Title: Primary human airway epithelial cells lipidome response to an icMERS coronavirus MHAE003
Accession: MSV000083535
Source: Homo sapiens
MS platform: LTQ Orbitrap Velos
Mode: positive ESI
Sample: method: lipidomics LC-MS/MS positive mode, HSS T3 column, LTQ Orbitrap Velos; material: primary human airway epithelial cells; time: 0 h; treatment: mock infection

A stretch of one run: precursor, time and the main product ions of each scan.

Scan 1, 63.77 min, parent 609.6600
97.1013   9; 121.0065   8; 228.0993   12; 231.1385   10; 296.3296   19; 301.3254   8; 309.3140   23; 310.3104   48; 311.7450   9; 326.2974   9; 352.3957   16; 590.6662   47; 591.6274   100; 602.7364   10.

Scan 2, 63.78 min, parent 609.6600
352.6763   6; 355.3058   69; 356.6528   4; 371.2743   5; 549.8041   4; 553.7559   9; 563.8981   6; 577.6503   4; 590.9075   41; 591.8868   100; 592.8831   43.

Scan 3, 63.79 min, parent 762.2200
149.0443   32; 151.0411   13; 167.0545   12; 184.0727   100; 185.0763   16; 221.0838   14; 281.0502   15; 283.0473   19; 299.0608   27; 300.0618   18; 301.0580   31; 357.0657   14; 361.0247   29; 417.0331   18.

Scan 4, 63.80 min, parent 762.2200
184.1978   42; 281.2097   71; 282.2419   45; 283.2035   100; 284.1959   42; 285.1813   20; 431.2532   47; 432.2543   32; 433.2618   44; 504.3442   28; 505.3271   93; 506.3295   64; 507.2964   98; 620.8462   32.

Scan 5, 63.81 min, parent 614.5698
118.1224   8; 292.2980   3; 356.3535   2; 357.3546   6; 358.3545   1; 385.3862   4; 413.4153   1; 427.4269   2; 496.5443   19; 497.5475   100; 551.5948   3; 557.4136   2; 558.4131   12; 595.6200   3.

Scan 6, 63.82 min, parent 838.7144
146.9813   15; 184.0728   6; 207.9974   4; 615.6252   3; 633.6378   3; 654.6132   13; 655.6180   100; 778.6019   4; 779.6099   49.

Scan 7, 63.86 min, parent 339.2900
81.1134   54; 115.1542   6; 121.1395   100; 135.1089   86; 139.1708   20; 152.1115   5; 161.1090   4; 167.2092   22; 178.1693   5; 266.0782   60; 322.7834   14.

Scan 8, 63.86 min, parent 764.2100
281.1663   30; 282.1994   32; 283.1815   85; 284.2144   53; 285.2278   39; 431.2311   30; 432.3584   34; 433.2702   48; 505.3185   34; 506.3181   49; 507.2945   100; 508.3365   56; 509.2602   51; 764.2162   40.

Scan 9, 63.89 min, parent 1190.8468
566.8204   32; 585.7827   58; 588.6216   45; 612.7234   43; 686.2230   48; 694.5278   40; 703.9987   50; 1022.2957   37; 1029.3176   64; 1078.2609   45; 1133.2938   38; 1159.2491   47; 1172.5541   38; 1173.4712   100.

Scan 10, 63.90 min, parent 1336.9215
621.7448   23; 722.9113   29; 758.8064   22; 841.9669   51; 891.8361   44; 977.0077   23; 993.8795   24; 1224.7167   27; 1225.4808   61; 1263.2329   25; 1283.5179   29; 1305.4091   45; 1318.6028   46; 1319.4817   100.

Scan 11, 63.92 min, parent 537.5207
137.1314   2; 257.3018   3; 280.8444   6; 282.2944   5; 477.7571   4; 478.9724   3; 495.8133   3; 501.8085   9; 504.3419   16; 508.7685   10; 509.7590   16; 518.7784   33; 519.9529   100; 521.0213   4.

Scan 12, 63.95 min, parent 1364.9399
319.3872   61; 722.8691   69; 725.1362   60; 781.7817   59; 827.1349   80; 844.1821   61; 875.2976   75; 998.8511   55; 1162.1813   76; 1246.7252   81; 1259.6317   78; 1308.4198   100; 1321.8109   99; 1335.0996   86.

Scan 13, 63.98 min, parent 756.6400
95.0852   3; 106.9115   3; 123.1158   3; 184.0728   100; 339.2894   7; 364.2612   4; 365.3034   31; 367.3197   26; 390.2738   6; 392.2900   7; 393.3344   31; 625.6658   22; 738.5933   5; 738.7100   3.

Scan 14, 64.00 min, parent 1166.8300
370.6539   47; 522.5164   60; 545.7277   66; 595.1093   39; 660.7804   38; 662.8977   43; 799.6843   42; 873.0632   64; 1003.2065   41; 1033.0316   52; 1065.4680   61; 1107.5199   43; 1149.0120   100; 1149.9064   36.

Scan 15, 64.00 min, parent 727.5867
363.4237   9; 364.3900   36; 365.4415   17; 391.4453   15; 595.8628   15; 596.8517   100; 615.7793   12; 668.9082   10; 669.8325   25; 670.7189   70; 671.7319   52; 708.8770   51; 709.9086   98; 710.7968   8.

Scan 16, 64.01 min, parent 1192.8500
465.4950   42; 536.6969   23; 580.5437   21; 590.7241   49; 616.7327   42; 640.9203   68; 641.9386   54; 1010.3706   26; 1017.2201   22; 1063.4258   24; 1119.4989   29; 1161.3368   35; 1175.4204   100; 1176.2134   22.

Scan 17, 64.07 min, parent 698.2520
149.0446   64; 167.0551   25; 209.0112   3; 221.0838   100; 225.0424   92; 227.0214   5; 239.0943   68; 281.0505   30; 295.1024   43; 299.0610   55; 313.1129   8; 355.0690   12; 359.0283   3; 369.1210   21.

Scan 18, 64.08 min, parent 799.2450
102.0908   1; 104.1069   2; 124.9995   4; 184.0729   100; 185.0762   10; 264.2675   7; 265.2716   7; 266.2753   3; 488.3054   1; 547.5779   1; 601.6365   1; 615.6257   3; 668.7761   1; 766.1437   1.

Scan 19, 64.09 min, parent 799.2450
184.1653   94; 185.0097   19; 615.9654   32; 616.8773   20; 617.8695   13; 618.8377   20; 657.8990   15; 658.9335   11; 739.2377   12; 739.9156   100; 740.8621   37; 741.9189   14; 780.9850   47; 782.0862   49.

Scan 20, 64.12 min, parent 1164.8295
427.4310   16; 535.0532   29; 562.4779   26; 594.9460   19; 604.6732   17; 668.8669   14; 698.7988   22; 841.0944   19; 880.1451   27; 924.5974   22; 994.0555   21; 994.9823   20; 1089.2799   16; 1147.2101   100.

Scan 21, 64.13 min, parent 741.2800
499.5908   13; 600.7684   8; 609.9351   12; 680.9725   10; 681.9106   13; 682.8127   14; 683.9650   29; 684.8975   23; 685.8192   24; 697.2916   11; 705.9980   9; 722.9863   45; 723.9341   100; 724.9285   11.

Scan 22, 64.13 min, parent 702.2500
221.1895   26; 222.2151   19; 223.2317   27; 295.2345   18; 296.3212   18; 297.3094   33; 298.2785   14; 364.4446   58; 370.2824   16; 371.2650   41; 372.2819   26; 373.2659   21; 684.0139   41; 685.2047   100.

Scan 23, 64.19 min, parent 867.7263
184.0940   81; 184.7796   12; 496.7360   65; 497.7463   100; 498.7583   20; 727.9928   8; 728.9490   5; 754.9705   9; 755.8958   8; 807.7272   17; 808.9547   13; 849.0515   7; 849.9911   53; 850.7819   4.

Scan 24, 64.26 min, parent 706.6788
125.0011   3; 132.0355   3; 184.0727   100; 185.0767   15; 397.8120   3; 477.9420   3; 497.2803   5; 551.1161   2; 651.4908   8.

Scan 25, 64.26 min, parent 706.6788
184.2115   37; 185.2144   12; 497.5749   11; 579.7914   9; 631.8474   16; 647.9260   10; 648.8984   11; 649.9293   50; 651.8030   35; 659.9534   8; 660.9463   12; 688.9266   44; 689.9166   100; 691.0383   13.

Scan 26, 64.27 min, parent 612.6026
265.0593   100; 355.2139   8; 356.3737   8; 357.2592   12; 398.4571   3; 426.6885   4; 440.7477   4; 555.7285   9; 556.6606   8; 557.7073   3; 578.9947   5; 593.8123   21; 594.8400   78; 595.7569   23.

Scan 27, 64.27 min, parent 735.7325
184.1882   76; 185.1235   10; 548.8356   6; 594.8133   11; 630.8758   56; 648.8075   100; 677.9794   33; 679.8218   20; 690.9995   5; 699.9507   6; 700.8657   8; 716.9952   32; 717.9547   54; 719.0204   16.

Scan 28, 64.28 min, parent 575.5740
137.1131   4; 477.6813   7; 487.7055   3; 491.7198   11; 501.7240   5; 505.7370   7; 517.7816   5; 518.7733   3; 519.7427   11; 529.7608   6; 539.8813   9; 556.8190   11; 557.7921   100; 558.7543   5.

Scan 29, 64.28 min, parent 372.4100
195.0358   1; 196.0375   1; 282.3148   5; 283.3181   24; 284.3217   30; 285.3306   6; 286.3365   3; 300.3259   3; 301.3287   17; 302.3318   25; 328.3807   1; 353.3975   2; 354.4008   1; 372.4097   100.

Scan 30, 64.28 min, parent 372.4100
116.1494   10; 129.1668   12; 196.0376   12; 200.2372   10; 215.7666   6; 295.9368   4; 303.1463   100; 304.0840   12; 312.1727   6; 327.6937   33; 329.2630   6; 330.2538   11; 331.0258   7.

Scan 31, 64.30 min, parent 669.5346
324.3612   4; 501.3476   9; 510.5233   2; 524.5382   4; 525.5439   1; 538.5524   4; 539.5556   2; 552.5684   2; 553.5706   1; 557.4099   100; 566.5852   1; 613.4727   54; 650.6800   2; 669.5351   19.

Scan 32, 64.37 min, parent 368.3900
123.1237   29; 132.1142   57; 135.0648   15; 195.0121   17; 213.1714   13; 228.2485   14; 322.6933   24; 326.3946   21; 339.7849   17; 353.4267   100.

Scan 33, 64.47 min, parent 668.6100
228.2312   17; 324.3615   100; 327.3485   30; 450.5027   14; 464.5187   15; 492.5490   18; 496.5074   56; 510.5228   79; 524.5386   64; 538.5539   72; 552.5693   71; 566.5856   69; 580.6015   33; 650.6799   95.

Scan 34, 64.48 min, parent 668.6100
464.7112   6; 478.7431   7; 492.7938   8; 496.7498   15; 506.8441   5; 510.7310   18; 524.7833   18; 538.7855   15; 552.8127   19; 566.8228   15; 580.8707   8; 633.7490   39; 650.9385   100; 651.8203   14.

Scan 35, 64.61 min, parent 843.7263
184.0901   100; 658.0859   1; 658.8352   9; 784.1229   1; 825.1771   1; 826.0548   18.

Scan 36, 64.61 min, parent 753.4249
265.3103   1; 340.1648   33; 340.8430   3; 378.3403   4; 380.1699   13; 391.4043   1; 622.9523   4; 693.7272   1; 697.8000   20; 709.7817   1; 734.0607   2; 735.0082   6; 736.4301   100; 737.2291   2.

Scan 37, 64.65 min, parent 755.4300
340.2061   15; 341.2009   8; 342.1956   10; 365.4063   13; 391.4680   6; 398.7003   5; 613.8987   7; 642.6771   5; 697.1122   7; 698.0461   6; 699.8761   10; 737.1786   23; 738.0355   45; 738.7275   100.

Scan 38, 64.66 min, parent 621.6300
265.2910   12; 310.3876   5; 425.7093   2; 508.7299   3; 565.5875   8; 575.9141   3; 585.7418   4; 590.1296   2; 591.8749   2; 593.8654   9; 603.0185   12; 603.8148   43; 604.8337   100; 605.5036   3.

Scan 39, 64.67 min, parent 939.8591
534.7694   12; 560.7549   12; 628.6808   22; 629.7690   25; 641.7034   13; 675.7194   11; 784.9581   11; 827.1096   31; 828.0265   22; 879.9467   44; 882.0573   23; 921.2302   27; 922.0956   100; 923.0149   17.

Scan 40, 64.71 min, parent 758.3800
124.9995   1; 184.0728   100; 281.0502   2; 299.0608   2; 339.2889   1; 355.0684   1; 359.0277   2; 364.2606   2; 367.3199   5; 392.2919   1; 395.3510   12; 415.0364   1; 758.3813   24.

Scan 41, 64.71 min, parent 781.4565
109.1016   8; 120.9657   9; 146.9814   82; 164.0074   8; 170.0648   5; 184.0721   8; 193.1942   5; 267.7648   5; 292.2971   6; 395.2390   6; 648.7044   7; 656.6287   100; 657.6335   65; 722.6146   5.

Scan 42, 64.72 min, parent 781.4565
391.4592   8; 649.0594   4; 656.8754   100; 657.8630   60; 721.0592   6; 721.8346   11; 722.9315   8; 724.0038   3; 724.8029   4; 725.8646   7; 737.8396   9; 738.7745   4; 762.9479   16; 763.9391   23.

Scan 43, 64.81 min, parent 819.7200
184.1056   100; 185.1511   28; 186.1433   9; 281.1569   2; 282.1638   3; 355.2363   7; 356.1400   5; 503.3647   2; 634.8011   4; 695.9952   2; 760.0704   5; 800.9987   4; 801.9496   22; 803.1003   2.

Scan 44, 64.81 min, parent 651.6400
266.2834   3; 267.2865   3; 284.2937   6; 285.2964   5; 324.3612   3; 632.6150   4; 633.6337   29; 634.6840   100.

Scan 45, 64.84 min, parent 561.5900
151.1663   4; 417.6734   3; 449.6977   4; 459.6634   3; 477.6924   6; 501.7576   4; 503.7350   8; 505.7351   5; 515.7690   3; 519.7711   5; 525.7923   9; 542.8838   15; 543.8178   100; 544.8481   3.

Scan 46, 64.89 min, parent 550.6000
522.7569   18; 531.7441   25; 532.7524   100; 533.6131   15.

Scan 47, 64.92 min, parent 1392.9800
724.9759   26; 799.7372   77; 800.6816   39; 817.6439   100; 818.7572   41; 828.7759   27; 843.7144   28; 844.6427   32; 853.9125   61; 854.8649   64; 862.0037   30; 871.6929   79; 872.7968   41; 1375.2753   40.

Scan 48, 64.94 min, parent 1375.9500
717.7754   30; 769.8456   28; 780.8552   46; 790.7944   26; 828.7208   32; 1111.4089   35; 1263.2258   31; 1263.8300   26; 1294.4983   36; 1317.3506   26; 1336.5515   25; 1341.0922   32; 1357.6022   95; 1358.5618   100.

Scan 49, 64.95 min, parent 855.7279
184.1498   61; 630.8478   5; 700.0415   2; 700.9785   7; 713.9396   6; 714.8792   100; 741.9075   6; 742.8916   42; 743.8999   18; 795.9539   3; 796.8525   13; 798.1063   2; 837.1139   5; 838.0253   31.

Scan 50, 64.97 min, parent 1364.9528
266.9099   26; 761.8010   28; 787.7222   27; 817.5837   27; 938.1575   38; 1080.9086   33; 1102.4316   32; 1133.4225   26; 1275.9056   32; 1292.3171   26; 1293.8379   100; 1346.0404   61; 1347.2091   71; 1360.5734   40.

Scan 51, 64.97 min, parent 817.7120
184.1313   100; 185.1183   15; 355.1238   1; 633.7859   12; 800.1388   1; 800.9862   15.

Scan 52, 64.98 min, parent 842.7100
184.2041   100; 185.1366   8; 657.8657   67; 658.9763   1; 701.9502   7; 730.1555   2; 766.9565   1; 782.9852   7; 783.9390   4; 786.8777   2; 798.0973   1; 824.1165   7; 825.0940   33; 826.0818   2.

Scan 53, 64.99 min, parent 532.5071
163.1300   100; 178.2132   8; 432.6592   5; 472.6996   9; 474.6644   9; 475.8811   6; 487.8193   5; 488.7467   4; 490.7238   6; 500.5896   20; 513.9626   18; 514.6810   68; 515.6802   22; 524.3014   5.

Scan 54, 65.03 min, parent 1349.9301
587.7776   23; 661.0624   36; 736.6761   21; 740.7482   41; 749.8950   21; 874.4213   31; 930.5403   27; 1147.3107   39; 1189.2170   29; 1237.2812   44; 1238.4542   47; 1276.4615   22; 1332.0992   100; 1332.7349   27.

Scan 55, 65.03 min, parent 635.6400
95.0853   38; 266.2830   30; 267.2871   53; 284.2936   46; 285.2978   90; 286.3008   34; 352.3925   33; 579.5189   100; 616.6138   72; 616.6957   56; 617.6949   50; 633.9788   29; 634.0760   30; 634.1224   36.

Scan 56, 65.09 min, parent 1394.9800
547.8990   38; 573.5649   24; 574.6721   26; 586.6639   31; 820.7966   33; 821.7179   100; 822.7866   30; 847.5490   80; 848.8381   99; 849.5632   28; 959.2332   19; 1321.4122   21; 1355.9855   20; 1377.7107   48.

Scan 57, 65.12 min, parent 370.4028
148.1199   8; 161.1853   10; 195.1247   43; 243.2773   12; 244.9453   12; 253.0419   8; 261.0541   15; 262.3120   8; 271.2523   9; 295.1060   17; 311.3597   14; 324.4000   53; 329.1695   100; 343.9038   13.

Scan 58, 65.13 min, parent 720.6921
95.0854   2; 109.1008   3; 111.1171   1; 123.1164   3; 124.9995   2; 140.1065   1; 140.1425   1; 184.0728   100; 185.0761   2; 185.1272   1; 606.6532   2; 633.5696   1; 702.6667   3; 702.7697   1.

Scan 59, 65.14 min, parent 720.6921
184.1540   37; 451.4959   9; 577.7214   10; 579.7338   17; 593.6824   9; 633.8574   13; 644.8817   13; 662.9373   25; 684.9369   12; 685.9391   19; 688.8629   8; 701.9730   36; 702.9835   100; 703.9108   38.

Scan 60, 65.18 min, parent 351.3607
91.1040   6; 99.1320   6; 109.1191   33; 113.1370   10; 133.1711   7; 137.1444   14; 197.0642   19; 224.2431   7; 291.2750   7; 295.3472   100; 296.1565   10; 309.3238   9; 315.3813   27; 321.3888   15.

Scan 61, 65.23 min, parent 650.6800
368.6596   3; 619.8956   3; 620.9323   3; 631.8895   15; 632.8953   100; 633.8389   8.

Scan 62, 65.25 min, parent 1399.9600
548.6709   39; 549.6802   27; 550.7779   24; 575.7776   27; 577.7211   33; 578.7180   27; 822.7001   73; 823.7279   82; 824.7576   70; 825.7946   37; 850.7786   50; 851.8174   100; 852.7479   90; 853.7825   30.

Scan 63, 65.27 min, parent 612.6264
141.0508   10; 151.1680   8; 191.2098   26; 355.1553   29; 356.3205   19; 357.2423   41; 524.6941   9; 547.8198   20; 552.5930   13; 555.7310   9; 559.8142   10; 577.8010   14; 593.8717   27; 594.7948   100.

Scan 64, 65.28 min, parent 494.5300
476.6367   100.

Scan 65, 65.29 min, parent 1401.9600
785.7887   36; 818.1349   28; 825.7081   33; 852.9032   38; 853.7698   100; 947.2596   38; 1170.9780   32; 1208.4470   33; 1210.4796   29; 1305.7141   30; 1313.3011   31; 1375.2798   68; 1384.4275   43; 1387.5067   32.

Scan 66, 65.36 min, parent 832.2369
149.0444   34; 167.0550   14; 184.0728   89; 185.0765   12; 221.0836   37; 225.0424   19; 239.0942   25; 281.0504   26; 285.0087   26; 299.0609   50; 341.0167   14; 355.0688   100; 359.0276   28; 415.0350   22.

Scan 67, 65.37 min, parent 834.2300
149.0444   60; 167.0548   24; 221.0836   56; 225.0423   30; 239.0940   36; 281.0503   34; 285.0087   38; 299.0608   69; 300.0614   26; 301.0579   26; 355.0688   100; 356.0692   53; 357.0665   70; 359.0276   30.

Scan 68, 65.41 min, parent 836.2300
149.0444   54; 221.0835   46; 223.0801   27; 239.0940   29; 287.0055   28; 299.0608   42; 300.0615   36; 301.0583   48; 355.0688   61; 356.0693   47; 357.0666   100; 358.0668   36; 359.0601   28; 361.0244   29.

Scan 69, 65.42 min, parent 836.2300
269.1104   11; 281.1768   19; 282.2033   13; 283.1690   19; 355.2113   51; 356.2386   50; 357.2175   100; 358.2196   44; 359.2234   31; 431.2289   12; 505.2958   15; 506.3022   12; 792.9591   16; 819.2495   17.

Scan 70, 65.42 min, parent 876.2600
594.7371   24; 601.7576   50; 602.8145   38; 606.9600   41; 691.0848   33; 735.9745   27; 758.9534   23; 817.1234   39; 818.1780   30; 819.9711   27; 820.9951   28; 833.9382   41; 858.1674   100; 859.1206   88.

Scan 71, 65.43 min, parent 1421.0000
547.6655   47; 573.7960   47; 821.4646   58; 822.4135   53; 826.3888   48; 827.7841   61; 835.1095   43; 845.8513   100; 848.2498   44; 849.8217   44; 873.7661   61; 874.7024   46; 1108.3823   40; 1403.6445   53.

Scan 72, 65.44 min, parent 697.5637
566.8671   1; 585.6348   10; 636.8990   2; 641.0087   7; 641.6868   100; 642.4454   5; 678.9191   3; 679.8589   5.

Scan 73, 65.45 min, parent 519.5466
109.1217   6; 111.1406   5; 123.1156   8; 137.1356   5; 151.1761   7; 295.3532   5; 435.7028   7; 449.7486   4; 461.6671   7; 477.6738   4; 483.7608   7; 500.6960   11; 501.6895   100; 502.5808   6.

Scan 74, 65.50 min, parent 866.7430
496.6708   32; 497.8370   14; 524.8157   18; 659.9085   11; 681.7555   19; 686.9690   13; 711.8632   15; 726.0522   12; 779.8578   16; 806.8396   40; 807.8392   100; 835.0072   10; 848.2330   23; 849.0132   96.

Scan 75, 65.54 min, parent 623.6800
325.3207   2; 357.6988   4; 539.9386   2; 604.8808   28; 605.9139   100; 606.9651   5.

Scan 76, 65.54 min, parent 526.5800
507.9102   100; 508.9160   5.

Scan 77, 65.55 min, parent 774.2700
149.0444   65; 167.0551   25; 184.0728   58; 221.0836   100; 222.0842   25; 223.0801   25; 225.0422   85; 226.0420   20; 227.0378   19; 239.0942   61; 281.0503   21; 295.1019   27; 299.0609   42; 301.0578   22.

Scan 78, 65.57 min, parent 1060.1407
195.8575   4; 411.0770   4; 431.3020   13; 471.3377   5; 472.3349   8; 510.5648   5; 524.5743   79; 536.5746   100; 550.5868   6; 554.0427   4; 578.3643   4; 680.1165   5; 840.1826   4; 864.6908   4.

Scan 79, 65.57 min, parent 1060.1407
431.4271   10; 457.3802   2; 471.6587   2; 472.5327   10; 499.4864   2; 501.7230   2; 524.7377   100; 525.7261   3; 536.7725   97; 537.8517   2; 550.8148   4; 604.8544   2; 721.8003   2; 1042.1207   6.

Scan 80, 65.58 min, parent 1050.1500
268.2997   2; 269.3031   1; 296.3303   2; 297.3333   1; 507.5688   1; 524.5757   52; 525.5793   100; 526.5828   49.

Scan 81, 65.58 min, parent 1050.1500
524.8252   67; 525.7648   100; 526.7414   35; 527.7375   1.

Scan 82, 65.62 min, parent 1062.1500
118.8681   3; 272.2959   4; 300.3259   9; 450.8943   3; 459.3322   9; 510.5504   5; 524.5746   100; 525.5782   34; 526.5808   10; 536.5754   16; 537.5772   30; 538.5922   68; 552.6061   5; 965.2560   4.

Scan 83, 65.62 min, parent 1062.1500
459.5151   4; 475.5039   3; 510.9190   4; 524.8361   91; 525.8015   40; 526.9064   22; 536.8699   18; 537.8181   30; 538.8212   100; 539.6501   4; 552.9076   6; 990.1825   4; 1030.3060   8; 1044.2222   8.

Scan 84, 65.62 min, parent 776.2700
149.0444   85; 151.0411   31; 167.0549   31; 184.0729   71; 221.0836   100; 222.0840   37; 223.0803   65; 225.0424   89; 226.0425   42; 227.0382   57; 239.0939   60; 241.0909   40; 299.0609   31; 301.0577   38.

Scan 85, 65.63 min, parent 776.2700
221.2143   69; 222.1566   36; 223.1542   45; 295.1281   39; 296.1882   35; 297.2111   71; 298.1644   24; 369.1855   33; 370.2485   46; 371.2524   79; 373.2550   25; 719.8909   37; 758.0531   37; 759.2766   100.

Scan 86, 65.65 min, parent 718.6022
95.0851   3; 97.1005   3; 109.1008   3; 111.1165   2; 123.1165   5; 138.1278   5; 140.1428   11; 183.1494   2; 184.0728   53; 296.3306   2; 506.5724   2; 524.5746   100; 577.5167   10; 700.7041   3.

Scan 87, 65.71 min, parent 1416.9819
440.1227   6; 513.3777   6; 737.2303   7; 813.7574   8; 814.9082   8; 892.4613   16; 944.2238   6; 1205.8846   7; 1265.1772   7; 1286.3333   100; 1291.3109   12; 1301.4160   6; 1325.4706   6; 1349.6978   5.

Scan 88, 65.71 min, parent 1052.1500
268.2986   2; 269.3026   2; 270.3059   1; 296.3299   1; 297.3329   2; 298.3369   1; 507.5647   1; 508.5705   1; 524.5746   16; 525.5784   67; 526.5817   100; 527.5845   66; 528.5872   16.

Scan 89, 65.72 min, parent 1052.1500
524.7779   21; 525.7734   71; 526.7377   100; 527.7407   58; 528.7222   13.

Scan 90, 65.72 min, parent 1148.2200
149.0002   6; 186.2249   7; 360.1206   8; 368.7650   7; 417.6859   6; 524.5726   48; 622.6432   8; 623.6524   27; 624.6618   100; 671.2210   7; 875.2731   6; 884.4616   6; 903.0619   8; 1005.2569   6.

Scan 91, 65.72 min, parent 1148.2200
524.7604   9; 525.7599   2; 526.7429   2; 622.8909   15; 623.8958   35; 624.8569   100; 625.5719   4.
